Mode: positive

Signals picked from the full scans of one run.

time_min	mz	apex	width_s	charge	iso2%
1.55	215.093	7.4e3	78	-	-
1.55	255.942	7.8e3	7	-	-
1.57	279.096	5.3e3	3	-	-
1.57	220.023	6.1e3	3	-	-
1.58	236.999	4.3e3	10	-	-
1.60	218.974	4.2e3	5	-	-
1.60	231.907	5.4e3	3	-	-
1.62	158.961	7.0e3	11	-	-
1.63	176.556	5.0e3	22	-	-
1.65	139.987	4.7e3	78	-	-
1.66	218.977	4.6e3	2	-	-
1.67	173.078	1.3e4	4	-	-
1.68	130.016	3.9e3	16	-	-
1.68	220.023	7.6e3	8	-	-
1.70	218.977	4.3e3	2	-	-
1.70	290.086	6.1e3	5	-	-
1.70	145.000	3.9e3	3	-	-
1.71	273.955	1.4e4	25	-	-
1.71	306.059	4.1e3	4	-	-
1.71	203.034	1.0e4	50	-	-
1.72	118.123	1.0e4	45	-	-
1.72	195.961	4.8e3	4	-	-
1.72	128.019	2.2e4	53	-	-
1.72	290.945	9.1e3	43	-	-
1.72	272.936	4.9e3	7	-	-
1.73	162.007	4.3e3	53	-	-
1.75	160.987	1.5e4	52	-	-
1.75	79.018	7.5e3	51	-	-
1.76	257.979	7.1e3	16	-	-
1.77	257.975	6.6e3	6	1	-
1.77	334.026	3.9e3	3	2	-
1.77	275.077	2.8e4	3	-	-
1.77	134.117	1.3e4	8	1	-
1.77	159.027	9.5e3	3	-	-
1.77	293.072	8.0e3	3	-	-
1.77	187.056	6.0e3	51	-	-
1.77	231.907	5.0e3	7	-	-
1.78	291.051	1.8e4	3	-	-
1.79	279.092	6.2e3	9	1	-
1.79	328.149	4.0e3	5	-	-
1.80	195.961	4.3e3	3	-	-
1.81	202.014	4.5e3	51	-	-
1.81	218.977	4.3e3	5	-	-
1.82	112.051	7.2e3	2	-	-
1.82	294.046	8.1e3	2	-	-
1.82	297.108	7.3e3	3	-	-
1.82	279.096	6.0e3	4	-	-
1.82	549.133	4.2e3	2	1	-
1.83	231.907	4.4e3	4	-	-
1.83	195.965	3.9e3	4	-	-
1.83	209.093	2.6e4	3	1	-
1.83	94.065	5.0e3	3	-	-
1.84	146.060	2.4e4	3	-	-
1.84	136.076	1.2e4	2	-	-
1.84	174.053	8.3e3	3	-	-
1.84	272.933	4.5e3	6	-	-
1.85	321.109	9.6e3	2	-	-
1.85	167.013	8.6e3	50	-	-
1.85	603.261	7.3e3	2	1	-
1.85	185.023	6.8e3	14	-	-
1.85	444.208	4.7e3	3	1	-
1.85	126.991	4.1e3	35	-	-
1.85	239.966	3.9e3	50	-	-
1.86	290.170	7.2e3	2	-	-
1.86	118.123	6.6e3	2	-	-
1.87	345.225	4.1e3	3	-	-
1.87	346.033	2.0e4	2	2	-
1.87	355.039	1.7e4	2	2	-
1.87	630.084	1.5e4	2	1	8
1.87	542.067	1.4e4	2	-	-
1.87	327.059	1.3e4	2	2	-
1.87	320.657	1.1e4	2	-	-
1.87	653.112	9.2e3	2	-	-
1.87	334.520	7.3e3	2	-	-
1.87	250.148	6.0e3	3	1	-
1.87	668.029	5.9e3	2	-	-
1.87	338.049	5.1e3	2	-	-
1.87	397.015	4.7e3	2	2	-
1.88	112.050	1.6e4	2	-	-
1.88	124.087	4.3e3	4	-	-
1.88	152.057	2.3e4	2	-	-
1.88	354.029	1.3e4	2	2	-
1.88	669.105	1.1e4	2	-	-
1.88	285.083	6.7e3	2	-	-
1.88	247.167	5.0e3	3	-	-
1.88	323.037	4.9e3	3	-	-
1.88	454.180	4.4e3	2	-	-
1.88	387.045	4.2e3	2	-	-
1.88	556.001	3.9e3	2	-	-
1.88	335.059	3.9e3	2	-	-
1.89	479.581	1.0e4	2	-	-
1.89	498.552	5.3e3	2	2	-
1.89	310.176	2.1e4	7	1	-
1.89	284.161	1.5e4	2	-	-
1.89	254.161	4.0e3	2	-	-
1.90	302.001	1.3e4	3	-	-
1.90	263.071	6.8e3	4	-	-
1.90	210.051	4.6e3	3	-	-
1.91	119.073	2.5e4	3	-	-
1.91	572.138	2.3e4	2	-	-
1.91	131.049	2.0e4	2	-	-
1.91	120.879	2.0e4	1	-	-
1.91	93.070	1.9e4	3	1	-
1.91	77.038	1.8e4	2	1	-
1.91	267.029	1.8e4	2	-	-
1.91	204.034	1.5e4	3	1	-
1.91	188.068	1.3e4	3	-	-
1.91	333.990	1.2e4	3	-	-
1.91	534.191	1.0e4	2	1	-
1.91	391.094	1.0e4	2	-	-
1.91	453.064	8.8e3	3	1	-
1.91	117.057	8.5e3	3	-	-
1.91	388.085	7.6e3	2	2	-
1.91	245.061	6.6e3	3	-	-
1.91	286.574	6.5e3	1	-	-
1.91	467.078	5.7e3	2	-	-
1.91	107.049	4.0e3	3	-	-
1.91	564.154	4.0e3	2	-	-
1.91	247.128	1.3e4	2	1	-
1.91	234.059	1.1e4	3	1	-
1.91	272.021	4.6e3	3	-	-
1.92	550.117	8.3e3	2	1	-
1.92	279.092	7.3e3	8	-	-
1.92	439.596	7.2e3	2	-	-
1.92	589.139	7.5e3	2	-	-
1.92	294.538	4.3e3	3	-	-
1.93	306.052	1.6e4	2	2	-
1.93	573.145	1.4e4	2	1	-
1.93	112.050	1.3e4	2	-	-
1.93	462.102	1.1e4	2	1	-
1.93	315.055	5.2e3	2	-	-
1.93	367.147	1.6e4	2	1	-
1.93	298.114	1.6e4	1	-	-
1.94	357.246	5.5e3	3	1	-
1.94	440.091	4.7e3	3	2	-
1.94	244.165	7.1e3	2	-	-
1.94	314.170	4.0e3	2	-	-
1.95	327.810	4.3e3	2	3	-
1.96	401.216	6.1e3	2	-	-
1.96	240.102	1.5e4	2	1	-
1.96	262.083	6.2e3	2	-	-
1.96	187.056	4.0e3	7	-	-
1.97	250.093	2.7e4	2	-	-
1.97	136.062	9.7e3	4	-	-
1.97	263.596	1.1e4	2	2	-
1.97	306.543	5.5e3	2	-	-
1.98	305.085	2.3e4	2	1	-
1.98	376.169	4.5e3	4	-	-
1.99	282.119	5.4e3	2	-	-
1.99	203.034	5.3e3	24	-	-
1.99	239.966	4.7e3	8	-	-
1.99	137.047	4.2e3	2	-	-
1.99	509.220	4.2e3	2	2	-
2.00	272.933	5.8e3	3	-	-
2.01	364.876	1.2e4	2	3	-
2.01	118.122	6.6e3	21	-	-
2.01	257.975	6.3e3	6	-	-
2.01	134.117	6.0e3	262	-	-
2.02	316.053	2.6e4	1	-	-
2.02	88.952	2.2e4	1	-	-
2.02	198.940	1.5e4	2	-	-
2.02	336.068	1.5e4	3	-	-
2.02	188.921	1.3e4	1	-	-
2.02	318.877	1.0e4	1	-	-
2.02	416.214	8.5e3	1	-	-
2.02	100.111	7.9e3	1	-	-
2.02	77.038	7.7e3	1	-	-
2.02	280.096	7.5e3	2	-	-
2.02	231.907	7.4e3	8	-	-
2.02	368.849	4.5e3	1	-	-
2.02	192.940	3.8e3	2	-	-
2.03	368.146	4.8e3	2	-	-
2.04	427.725	2.4e4	2	2	-
2.04	446.197	6.4e3	2	2	-
2.04	297.801	5.1e3	2	-	-
2.04	218.977	4.6e3	11	-	-
2.05	279.096	6.7e3	2	-	-
2.05	472.240	1.6e4	2	1	5
2.05	187.099	1.0e4	2	2	-
2.05	137.047	6.5e3	3	-	-
2.05	298.041	6.2e3	13	-	-
2.05	201.124	4.9e3	2	-	-
2.06	247.128	1.4e4	2	-	-
2.06	137.044	7.2e3	2	-	-
2.06	311.123	1.3e4	2	1	-
2.06	446.908	3.9e3	2	3	-
2.07	358.693	9.8e3	2	2	-
2.07	295.130	2.0e4	2	1	-
2.07	257.979	6.3e3	3	-	-
2.08	395.903	8.5e3	3	3	-
2.08	202.014	5.2e3	10	-	-
2.08	218.974	4.8e3	2	-	-
2.08	236.999	4.0e3	3	-	-
2.08	395.907	8.1e3	3	3	-
2.09	279.092	6.9e3	14	-	-
2.10	278.030	4.1e3	3	-	-
2.11	138.541	9.0e3	2	-	-
2.11	317.102	5.9e3	2	-	-
2.11	242.100	2.7e4	2	-	-
2.11	138.543	9.6e3	3	-	-
